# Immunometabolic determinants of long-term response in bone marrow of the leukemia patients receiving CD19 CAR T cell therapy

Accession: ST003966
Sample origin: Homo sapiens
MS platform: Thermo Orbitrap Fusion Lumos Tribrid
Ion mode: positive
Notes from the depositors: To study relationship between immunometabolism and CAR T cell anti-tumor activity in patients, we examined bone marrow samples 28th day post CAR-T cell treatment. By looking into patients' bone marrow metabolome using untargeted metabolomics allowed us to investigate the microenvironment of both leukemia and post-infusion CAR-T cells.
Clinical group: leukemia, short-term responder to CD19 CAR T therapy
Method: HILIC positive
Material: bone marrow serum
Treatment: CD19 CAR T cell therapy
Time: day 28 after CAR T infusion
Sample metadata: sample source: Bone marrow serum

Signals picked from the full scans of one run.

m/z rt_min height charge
329.1672 7.24 2.6e5 -
83.0682 7.24 2.5e5 -
238.0078 7.24 2.0e5 -
125.1303 7.25 1.9e6 -
255.0975 7.25 2.6e5 -
123.0552 7.25 2.0e5 -
132.1019 7.26 3.8e5 -
186.0744 7.26 3.3e5 -
140.0682 7.26 3.2e5 -
187.1446 7.26 2.2e5 -
182.0812 7.27 1.3e6 -
128.9534 7.27 8.1e5 -
349.1421 7.27 5.8e5 -
133.9824 7.27 4.6e5 -
307.1459 7.28 1.9e6 -
471.1510 7.28 1.3e6 -
390.0512 7.28 9.5e5 -
284.9723 7.28 8.9e5 -
308.0483 7.28 4.6e5 -
70.0651 7.28 4.6e5 -
366.0370 7.29 1.2e6 -
448.0403 7.29 1.1e6 -
141.9988 7.29 1.0e6 -
292.9600 7.29 7.1e5 -
246.9508 7.29 6.0e5 -
104.9880 7.30 1.8e6 -
244.9540 7.30 1.2e6 -
734.0546 7.30 9.3e5 -
257.1628 7.30 8.6e5 -
178.2916 7.31 8.9e5 -
104.9854 7.31 5.5e5 -
720.5164 7.33 1.4e6 -
108.2505 7.33 7.8e5 -
272.0060 7.34 1.2e6 -
433.0492 7.34 8.6e5 -
108.2526 7.34 7.7e5 -
146.0188 7.34 5.7e5 -
638.5138 7.35 6.3e5 -
273.8007 7.35 5.3e5 -
418.9891 7.36 8.9e5 -
87.7513 7.36 8.2e5 -
500.9919 7.36 5.7e5 -
128.7516 7.36 5.6e5 -
580.0011 7.37 1.8e6 -
187.0145 7.37 9.6e5 -
283.0140 7.37 9.4e5 -
87.7497 7.37 9.1e5 -
228.0219 7.37 8.2e5 -
350.9617 7.37 7.3e5 -
638.0131 7.38 2.0e6 -
720.0146 7.38 2.0e6 -
104.9992 7.38 9.4e5 -
336.9863 7.38 7.9e5 -
763.0209 7.38 7.8e5 -
518.0149 7.38 7.5e5 -
354.0094 7.38 6.4e5 -
187.0110 7.39 9.6e5 -
184.0947 7.40 1.5e6 -
133.9825 7.40 8.0e5 -
116.9923 7.40 7.0e5 -
160.0345 7.41 1.9e6 -
297.9887 7.41 9.1e5 -
72.0808 7.41 5.2e5 -
98.0576 7.41 4.8e5 -
186.9791 7.41 4.2e5 -
490.9631 7.41 4.0e5 -
246.9508 7.41 4.0e5 -
335.1098 7.41 3.8e5 -
326.0562 7.42 7.3e5 -
226.9880 7.42 4.8e5 -
326.9569 7.42 3.4e5 -
408.0591 7.42 3.2e5 -
570.0492 7.42 2.4e5 -
490.0610 7.42 2.3e5 -
416.1097 7.43 9.4e5 -
580.1156 7.43 4.9e5 -
292.9600 7.44 1.2e6 -
128.9535 7.44 8.4e5 -
374.9627 7.44 6.7e5 -
366.9753 7.44 6.6e5 -
406.0438 7.44 6.2e5 -
556.9950 7.44 5.5e5 -
488.0466 7.44 5.5e5 -
408.9605 7.44 5.3e5 -
269.0306 7.44 4.2e5 -
448.9787 7.44 3.8e5 -
463.0152 7.44 2.6e5 -
502.0258 7.45 1.8e6 -
584.0288 7.45 8.3e5 -
104.9881 7.45 5.8e5 -
195.9957 7.45 5.6e5 -
456.9655 7.45 4.9e5 -
277.9988 7.45 3.6e5 -
526.9880 7.45 3.2e5 -
162.0761 7.45 3.1e5 -
763.0246 7.46 2.8e5 -
519.0256 7.47 1.4e6 -
601.0292 7.47 4.9e5 -
336.1159 7.47 3.5e5 -
683.0317 7.47 2.8e5 -
162.9978 7.48 1.1e6 -
166.0166 7.48 1.0e6 -
204.1229 7.48 6.5e5 -
241.1547 7.48 4.7e5 -
125.1073 7.48 4.2e5 -
76.0757 7.48 3.7e5 -
314.1343 7.48 2.1e5 -
184.9800 7.49 8.8e5 -
266.9830 7.49 5.5e5 -
262.0382 7.49 4.0e5 -
348.9859 7.49 3.2e5 -
532.2510 7.49 2.7e5 -
157.0970 7.49 1.8e5 -
246.9635 7.50 2.7e5 -
430.9887 7.50 2.6e5 -
228.9973 7.50 2.1e5 -
178.2898 7.51 9.3e5 -
104.9881 7.51 4.8e5 -
127.1398 7.51 2.9e5 -
328.9665 7.51 2.0e5 -
244.9541 7.52 1.2e6 -
761.0157 7.52 1.1e6 1
292.9599 7.52 1.1e6 -
498.1124 7.52 6.8e5 -
416.1097 7.52 6.5e5 -
202.9693 7.52 6.2e5 -
456.9656 7.52 5.3e5 -
556.9955 7.52 4.6e5 -
187.0091 7.52 4.3e5 -
490.9630 7.52 4.2e5 -
538.9684 7.52 4.1e5 -
408.3085 7.52 4.0e5 -
421.2329 7.52 3.5e5 -
638.9990 7.52 3.2e5 -
311.0092 7.52 2.8e5 -
187.0057 7.53 9.2e5 -
326.0563 7.53 4.8e5 -
179.0793 7.53 3.7e5 -
326.9571 7.53 3.4e5 -
300.1207 7.53 3.1e5 -
399.1484 7.53 2.6e5 -
408.0591 7.53 2.0e5 -
271.0020 7.54 1.6e6 -
284.9724 7.54 1.5e6 1
374.9627 7.54 8.1e5 -
226.9880 7.54 6.9e5 -
246.9511 7.54 4.7e5 -
408.9602 7.54 4.5e5 -
186.9809 7.54 3.2e5 -
333.9917 7.54 1.9e5 -
448.9783 7.55 3.7e5 -
166.0859 7.55 1.9e5 -
476.0466 7.56 1.5e6 -
558.0493 7.56 8.6e5 1
316.1157 7.56 3.7e5 -
640.0529 7.56 2.8e5 -
188.0680 7.56 2.2e5 -
394.0437 7.57 1.8e6 -
230.0377 7.57 1.2e6 -
104.0707 7.57 9.0e5 -
250.1778 7.57 4.5e5 -
357.2611 7.57 4.0e5 -
104.9881 7.57 3.7e5 -
288.1209 7.57 2.6e5 -
172.0345 7.57 2.1e5 -
266.1734 7.57 1.7e5 -
310.2355 7.57 1.6e5 -
396.0531 7.58 4.0e5 -
228.9974 7.58 2.5e5 -
478.0555 7.58 2.4e5 -
164.0294 7.58 1.9e5 -
128.0706 7.58 1.8e5 -
249.0260 7.59 1.1e6 -
437.0232 7.59 1.0e6 -
194.1174 7.59 5.3e5 -
519.0259 7.59 4.5e5 -
292.0684 7.59 3.5e5 -
341.2661 7.59 2.3e5 -
329.0135 7.60 2.0e6 -
307.0317 7.60 1.0e6 -
166.0167 7.60 4.1e5 -
153.0635 7.60 1.9e5 -
348.9860 7.60 1.2e6 -
430.9889 7.60 6.2e5 -
186.9876 7.60 4.8e5 -
512.9909 7.60 2.6e5 -
246.9634 7.60 2.5e5 -
245.0008 7.60 1.8e5 -
104.9964 7.61 4.5e5 -
144.1019 7.61 1.9e5 -
267.0890 7.62 1.9e6 1
251.1367 7.62 8.4e5 -
679.0132 7.62 6.0e5 -
168.0995 7.62 5.3e5 -
282.9778 7.62 4.8e5 -
146.1176 7.62 4.7e5 -
408.9602 7.62 3.2e5 -
245.1068 7.62 3.0e5 -
349.0918 7.62 2.9e5 -
244.9541 7.63 9.6e5 -
